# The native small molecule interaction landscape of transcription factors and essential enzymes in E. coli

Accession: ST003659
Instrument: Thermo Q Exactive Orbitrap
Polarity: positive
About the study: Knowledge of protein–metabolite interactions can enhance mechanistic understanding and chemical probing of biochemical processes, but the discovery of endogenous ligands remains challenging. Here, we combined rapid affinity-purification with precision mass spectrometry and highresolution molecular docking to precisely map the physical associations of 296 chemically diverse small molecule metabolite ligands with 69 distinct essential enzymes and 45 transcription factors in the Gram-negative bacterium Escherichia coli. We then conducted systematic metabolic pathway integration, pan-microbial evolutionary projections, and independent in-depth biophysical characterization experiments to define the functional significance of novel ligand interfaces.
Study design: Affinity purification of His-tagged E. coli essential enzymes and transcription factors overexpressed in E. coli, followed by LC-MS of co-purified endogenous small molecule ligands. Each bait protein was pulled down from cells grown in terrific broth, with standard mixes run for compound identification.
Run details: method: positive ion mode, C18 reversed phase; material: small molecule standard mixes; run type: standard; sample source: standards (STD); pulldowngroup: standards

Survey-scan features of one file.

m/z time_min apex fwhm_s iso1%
177.993 8.51 4.1e4 17 -
291.157 8.51 3.6e4 12 -
270.315 8.53 4.7e4 20 -
218.920 8.53 3.5e4 9 -
376.341 8.55 4.8e4 19 -
191.179 8.55 4.1e4 14 -
369.121 8.57 3.5e4 10 -
531.387 8.58 4.7e4 14 -
207.174 8.60 4.7e4 19 -
251.163 8.60 4.5e4 20 -
239.070 8.60 4.3e4 7 -
973.896 8.60 3.9e4 5 -
619.527 8.62 4.9e4 10 -
253.252 8.62 4.7e4 27 -
606.690 8.62 4.7e4 14 -
335.219 8.62 4.3e4 8 -
367.282 8.62 4.3e4 12 -
299.147 8.62 3.6e4 12 -
665.486 8.63 9.2e4 10 -
535.520 8.63 7.1e4 13 -
281.210 8.63 4.8e4 7 -
311.219 8.63 4.4e4 10 -
353.157 8.63 4.3e4 20 -
163.075 8.63 4.3e4 19 -
191.107 8.65 5.5e4 65 -
288.253 8.65 5.1e4 13 -
469.074 8.65 4.7e4 20 -
193.159 8.65 4.4e4 11 -
847.840 8.67 2.3e5 10 75
543.542 8.67 1.0e5 7 -
366.324 8.67 8.6e4 18 -
627.429 8.67 6.9e4 4 -
225.149 8.67 6.7e4 59 -
286.930 8.67 6.3e4 8 -
644.494 8.67 5.6e4 10 -
283.225 8.67 5.3e4 16 -
397.183 8.67 5.0e4 13 -
219.138 8.67 4.2e4 13 -
295.263 8.67 4.2e4 7 -
312.325 8.67 4.2e4 7 -
395.388 8.67 3.9e4 20 -
575.489 8.68 2.1e5 7 51
678.463 8.68 2.0e5 8 59
632.456 8.68 1.6e5 7 61
299.305 8.68 1.4e5 9 -
254.247 8.68 7.7e4 8 -
335.183 8.68 5.9e4 22 -
318.957 8.68 5.8e4 11 -
169.122 8.68 5.0e4 62 -
497.148 8.68 4.6e4 8 -
622.625 8.70 1.0e5 12 -
551.515 8.70 6.3e4 8 -
367.300 8.70 5.4e4 8 -
380.303 8.70 4.0e4 14 -
267.195 8.72 6.0e4 64 -
327.289 8.72 5.8e4 43 -
742.495 8.72 5.4e4 8 -
209.190 8.72 5.0e4 56 -
309.326 8.72 4.4e4 7 -
383.333 8.72 4.2e4 16 -
310.237 8.72 4.1e4 13 -
285.279 8.74 4.7e4 36 -
780.942 8.74 4.6e4 12 -
335.125 8.74 4.2e4 19 -
221.154 8.75 5.1e4 28 -
357.209 8.75 4.8e4 27 -
781.942 8.75 4.7e4 22 -
227.127 8.75 4.7e4 21 -
661.536 8.75 4.2e4 10 -
571.461 8.75 3.9e4 28 -
291.157 8.77 4.4e4 37 -
275.164 8.77 4.2e4 9 -
523.471 8.79 5.9e4 6 -
400.351 8.79 4.8e4 45 -
163.075 8.79 4.4e4 30 -
239.070 8.79 3.9e4 7 -
211.133 8.80 5.2e4 73 -
499.828 8.80 4.1e4 22 -
515.413 8.82 9.7e4 7 -
846.936 8.82 4.2e4 11 -
155.107 8.84 4.6e4 34 -
299.062 8.84 4.5e4 40 -
167.071 8.84 4.5e4 29 -
206.988 8.84 3.7e4 31 -
585.533 8.86 1.2e5 16 36
628.499 8.86 4.1e4 18 -
221.190 8.86 3.9e4 25 -
522.351 8.86 3.8e4 13 -
329.343 8.89 7.0e4 18 -
549.537 8.89 6.0e4 7 -
207.174 8.89 4.2e4 33 -
367.300 8.89 4.2e4 15 -
489.314 8.89 4.0e4 9 -
218.920 8.89 3.7e4 8 -
287.222 8.91 4.3e4 14 -
251.163 8.91 4.3e4 15 -
531.387 8.91 4.0e4 11 -
444.338 8.91 3.5e4 8 -
365.194 8.91 3.2e4 7 -
269.174 8.93 4.0e4 33 -
457.241 8.93 3.6e4 16 -
832.241 8.96 1.0e5 7 79
193.159 8.96 3.4e4 6 -
772.274 8.98 8.3e4 5 71
644.494 9.00 4.6e4 16 -
226.180 9.00 3.4e4 6 -
239.070 9.01 4.2e4 4 -
596.610 9.03 1.2e5 11 40
273.110 9.03 4.0e4 19 -
224.986 9.03 3.8e4 22 -
351.178 9.03 3.6e4 12 -
251.163 9.05 3.7e4 19 -
223.132 9.05 3.6e4 20 -
242.284 9.10 8.4e4 18 -
875.971 9.10 4.2e4 27 -
291.230 9.10 3.9e4 20 -
275.164 9.10 3.6e4 12 -
453.859 9.10 3.5e4 13 -
193.159 9.10 3.3e4 13 -
643.612 9.12 1.3e5 21 45
307.152 9.12 4.0e4 14 -
257.151 9.12 3.8e4 26 -
411.199 9.12 3.3e4 6 -
556.530 9.14 7.1e4 26 -
177.993 9.14 4.9e4 36 -
308.973 9.16 5.4e4 40 -
406.329 9.16 3.7e4 8 -
843.481 9.17 9.7e4 30 -
481.891 9.17 4.1e4 20 -
444.338 9.17 3.7e4 10 -
193.970 9.23 3.7e4 17 -
679.430 9.24 5.2e4 4 -
842.478 9.26 2.2e5 33 -
839.527 9.26 5.6e4 29 -
540.534 9.28 2.4e5 21 43
339.198 9.28 4.7e4 43 -
781.460 9.28 4.3e4 10 -
337.932 9.28 3.8e4 22 -
285.279 9.28 3.2e4 8 -
273.110 9.32 4.3e4 14 -
180.102 9.35 4.5e4 29 -
457.242 9.35 4.3e4 16 -
183.062 9.35 4.3e4 20 -
921.971 9.35 4.1e4 11 -
469.329 9.35 4.0e4 4 -
327.078 9.35 3.8e4 5 -
365.285 9.37 4.9e4 22 -
193.159 9.37 4.7e4 11 -
291.230 9.37 4.0e4 12 -
158.964 9.39 1.2e5 38 -
299.305 9.39 5.8e4 10 -
875.972 9.39 4.9e4 15 -
861.956 9.39 4.9e4 32 -
257.099 9.39 4.8e4 8 -
628.499 9.39 4.7e4 14 -
376.342 9.39 4.1e4 42 -
406.329 9.39 3.9e4 10 -
706.494 9.40 2.0e5 10 66
666.687 9.40 1.9e5 9 45
430.913 9.40 1.6e5 5 -
633.603 9.40 8.1e4 8 -
498.901 9.40 7.5e4 21 -
974.899 9.40 5.9e4 31 -
242.284 9.40 5.5e4 5 -
702.536 9.40 5.2e4 10 -
167.070 9.40 5.0e4 18 -
335.220 9.40 4.5e4 32 -
394.256 9.40 4.0e4 20 -
603.521 9.42 2.3e5 7 44
579.547 9.42 8.1e4 12 -
565.212 9.42 7.0e4 7 -
644.495 9.42 6.2e4 28 -
601.526 9.42 5.2e4 6 -
444.337 9.42 5.0e4 8 -
960.066 9.42 5.0e4 10 -
178.946 9.42 4.9e4 69 -
281.210 9.42 4.7e4 30 -
499.827 9.42 4.6e4 21 -
276.946 9.42 4.5e4 7 -
259.115 9.42 4.1e4 8 -
309.326 9.44 2.4e5 9 -
660.488 9.44 1.7e5 9 54
650.656 9.44 1.3e5 9 -
327.336 9.44 8.6e4 8 -
781.942 9.44 5.1e4 40 -
783.938 9.44 4.6e4 22 -
768.923 9.44 4.3e4 11 -
655.462 9.44 4.3e4 6 -
357.209 9.45 5.6e4 32 -
513.419 9.45 5.2e4 10 -
381.316 9.47 9.6e4 10 -
286.930 9.47 4.3e4 8 -
584.599 9.47 4.2e4 19 -
224.986 9.47 3.8e4 14 -
281.099 9.47 3.6e4 14 -
607.565 9.49 1.8e5 16 41
730.352 9.49 1.8e5 9 42
906.258 9.49 9.0e4 5 77
642.603 9.51 7.5e4 10 -
513.233 9.51 4.5e4 20 -
589.355 9.52 4.8e4 19 -
552.554 9.52 4.2e4 24 -
242.284 9.56 8.5e4 7 -
291.157 9.56 4.4e4 10 -
907.954 9.56 4.0e4 8 -
283.188 9.58 3.9e4 23 -
411.199 9.58 3.9e4 8 -
551.503 9.59 2.2e5 11 44
367.209 9.59 4.2e4 14 -
586.541 9.61 5.2e4 6 -
306.277 9.61 3.4e4 10 -
614.568 9.63 5.3e4 22 -
591.583 9.65 2.4e5 21 45
355.070 9.65 4.2e4 7 -
383.334 9.65 4.1e4 6 -
181.085 9.68 4.6e4 33 -
455.226 9.68 3.9e4 7 -
291.157 9.68 3.7e4 9 -
613.565 9.70 9.4e4 21 -
317.172 9.70 3.9e4 10 -
219.063 9.70 3.3e4 10 -
617.512 9.72 9.3e4 10 40
577.519 9.72 5.8e4 10 -
444.338 9.72 3.6e4 15 -
195.101 9.74 4.1e4 9 -
224.986 9.74 3.7e4 10 -
265.216 9.75 3.6e4 11 -
577.568 9.77 6.1e4 10 -
731.491 9.77 3.5e4 8 -
680.514 9.79 3.6e4 11 -
379.283 9.81 3.0e4 10 -
195.101 9.83 4.2e4 6 -
164.115 9.88 3.5e4 8 -
